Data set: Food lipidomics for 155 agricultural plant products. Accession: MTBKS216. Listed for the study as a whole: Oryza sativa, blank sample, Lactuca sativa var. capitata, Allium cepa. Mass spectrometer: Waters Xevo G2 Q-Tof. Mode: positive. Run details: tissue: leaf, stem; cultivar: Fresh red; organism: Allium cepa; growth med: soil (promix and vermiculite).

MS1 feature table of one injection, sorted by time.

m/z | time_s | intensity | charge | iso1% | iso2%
1132.656 | 141 | 1.3e3 | - | - | -
1132.993 | 141 | 8.0e2 | - | - | -
714.498 | 141 | 3.9e2 | - | - | -
631.398 | 141 | 2.9e2 | - | - | -
721.450 | 141 | 1.1e3 | 1 | 40 | -
743.437 | 141 | 1.1e3 | - | - | -
188.956 | 141 | 6.1e2 | - | - | -
581.385 | 141 | 5.3e2 | - | - | -
801.523 | 141 | 5.2e2 | - | - | -
673.433 | 141 | 5.0e2 | - | - | -
620.432 | 141 | 3.3e2 | - | - | -
559.415 | 142 | 6.6e2 | - | - | -
560.389 | 142 | 2.9e2 | - | - | -
567.381 | 143 | 1.1e3 | - | - | -
149.024 | 143 | 4.2e2 | - | - | -
688.485 | 143 | 3.1e2 | - | - | -
524.371 | 144 | 4.2e2 | - | - | -
808.471 | 145 | 4.2e2 | - | - | -
766.424 | 145 | 3.7e2 | - | - | -
674.430 | 145 | 2.9e2 | - | - | -
681.487 | 146 | 4.1e2 | - | - | -
171.153 | 146 | 3.1e2 | - | - | -
710.442 | 146 | 1.1e3 | - | - | -
773.516 | 146 | 2.9e2 | - | - | -
271.274 | 147 | 7.4e2 | - | - | -
719.461 | 147 | 5.3e2 | - | - | -
161.096 | 147 | 4.4e2 | - | - | -
331.283 | 148 | 1.1e3 | - | - | -
282.279 | 148 | 8.0e2 | 1 | 26 | -
853.498 | 148 | 6.7e2 | - | - | -
984.589 | 148 | 3.7e2 | - | - | -
175.150 | 148 | 3.4e2 | - | - | -
586.429 | 149 | 7.8e2 | - | - | -
660.472 | 151 | 4.9e2 | - | - | -
690.505 | 151 | 2.7e2 | - | - | -
607.398 | 152 | 9.3e2 | - | - | -
495.403 | 152 | 6.5e2 | - | - | -
547.398 | 152 | 5.1e2 | - | - | -
680.489 | 152 | 4.6e2 | - | - | -
812.534 | 152 | 3.4e2 | - | - | -
814.538 | 152 | 3.1e2 | - | - | -
757.464 | 153 | 1.3e3 | - | - | -
167.107 | 153 | 1.0e3 | - | - | -
728.499 | 153 | 6.3e2 | - | - | -
840.529 | 153 | 4.8e2 | - | - | -
508.354 | 153 | 4.3e2 | - | - | -
802.521 | 153 | 4.2e2 | - | - | -
646.423 | 153 | 3.7e2 | - | - | -
734.461 | 153 | 3.4e2 | - | - | -
283.204 | 153 | 3.2e2 | - | - | -
221.155 | 153 | 2.8e2 | - | - | -
774.486 | 154 | 6.3e2 | - | - | -
190.956 | 154 | 5.3e2 | - | - | -
491.341 | 154 | 3.4e2 | - | - | -
830.559 | 155 | 9.9e2 | - | - | -
619.421 | 155 | 9.6e2 | - | - | -
830.519 | 155 | 9.0e2 | - | - | -
582.404 | 155 | 5.2e2 | - | - | -
714.127 | 155 | 5.0e2 | - | - | -
675.475 | 155 | 4.0e2 | - | - | -
609.439 | 155 | 3.7e2 | - | - | -
742.429 | 156 | 8.4e2 | - | - | -
581.391 | 156 | 6.4e2 | - | - | -
568.418 | 156 | 4.9e2 | - | - | -
187.132 | 156 | 3.9e2 | - | - | -
129.102 | 156 | 3.7e2 | - | - | -
838.547 | 156 | 2.6e2 | - | - | -
271.278 | 156 | 8.2e2 | - | - | -
749.468 | 156 | 2.8e2 | - | - | -
643.458 | 158 | 3.5e2 | - | - | -
318.301 | 159 | 2.6e2 | - | - | -
766.514 | 160 | 4.2e2 | - | - | -
391.286 | 160 | 3.3e2 | - | - | -
219.176 | 160 | 3.0e2 | - | - | -
301.208 | 160 | 2.9e2 | - | - | -
986.603 | 161 | 9.4e2 | - | - | -
510.362 | 161 | 6.6e2 | - | - | -
492.362 | 161 | 6.3e2 | - | - | -
566.408 | 162 | 1.3e3 | - | - | -
301.222 | 162 | 1.0e3 | - | - | -
1071.561 | 162 | 1.0e3 | - | - | -
969.586 | 162 | 8.5e2 | - | - | -
971.619 | 162 | 7.7e2 | - | - | -
970.625 | 162 | 5.8e2 | - | - | -
1077.573 | 162 | 5.5e2 | - | - | -
600.320 | 162 | 5.1e2 | - | - | -
445.312 | 162 | 4.7e2 | - | - | -
566.383 | 163 | 1.1e3 | - | - | -
509.362 | 163 | 7.5e2 | - | - | -
968.628 | 163 | 3.0e2 | - | - | -
602.265 | 163 | 2.9e2 | - | - | -
171.152 | 163 | 2.9e2 | - | - | -
970.599 | 164 | 1.2e3 | - | - | -
734.471 | 164 | 1.1e3 | - | - | -
827.484 | 164 | 1.1e3 | - | - | -
975.576 | 164 | 5.5e2 | 1 | 58 | -
615.400 | 164 | 2.6e2 | - | - | -
792.511 | 164 | 3.4e2 | - | - | -
147.934 | 165 | 9.2e2 | - | - | -
843.548 | 165 | 5.5e2 | - | - | -
